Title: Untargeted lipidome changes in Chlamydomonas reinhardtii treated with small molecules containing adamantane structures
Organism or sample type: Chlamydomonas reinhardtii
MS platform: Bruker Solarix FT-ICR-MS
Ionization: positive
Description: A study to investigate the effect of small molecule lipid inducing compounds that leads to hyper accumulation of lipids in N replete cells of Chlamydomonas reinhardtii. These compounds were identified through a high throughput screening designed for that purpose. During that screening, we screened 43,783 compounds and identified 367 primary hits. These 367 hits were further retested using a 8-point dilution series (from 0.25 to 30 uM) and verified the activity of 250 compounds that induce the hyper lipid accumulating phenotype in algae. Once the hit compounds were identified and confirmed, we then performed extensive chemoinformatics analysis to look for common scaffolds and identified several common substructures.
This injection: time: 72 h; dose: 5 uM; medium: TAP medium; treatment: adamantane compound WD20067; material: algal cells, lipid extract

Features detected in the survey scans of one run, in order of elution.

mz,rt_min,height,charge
646.203,43.92,2.9e6,-
645.736,43.92,2.2e6,-
1924.084,43.93,2.9e6,-
1944.926,43.94,2.9e6,-
646.628,43.95,2.0e6,-
1936.556,43.96,5.8e6,-
646.233,43.96,2.4e6,-
645.768,43.96,2.0e6,-
1928.224,44.01,4.3e6,-
1936.575,44.02,5.6e6,-
646.655,44.03,2.2e6,-
1940.769,44.06,4.6e6,-
1932.380,44.08,5.3e6,-
1932.357,44.15,5.2e6,-
1936.555,44.22,5.7e6,-
1940.750,44.26,4.5e6,-
1924.079,44.27,2.9e6,-
646.278,44.29,2.3e6,-
1940.771,44.38,4.5e6,-
645.692,44.39,2.0e6,1
1928.251,44.44,4.1e6,-
1924.104,44.45,2.8e6,-
646.140,44.49,2.5e6,-
1936.551,44.52,5.7e6,-
1932.375,44.55,5.1e6,-
1940.745,44.55,4.5e6,-
1940.704,44.73,4.7e6,-
646.168,44.75,2.8e6,-
646.632,44.75,2.1e6,-
645.700,44.75,2.1e6,-
1928.171,44.79,4.2e6,-
645.736,44.79,2.3e6,-
1924.039,44.80,3.1e6,-
1928.189,44.93,4.2e6,-
1924.041,44.93,2.9e6,-
1932.333,44.94,5.3e6,-
1928.162,44.97,4.3e6,-
1944.930,44.98,2.9e6,-
1936.495,44.99,5.9e6,-
646.652,45.43,2.3e6,-
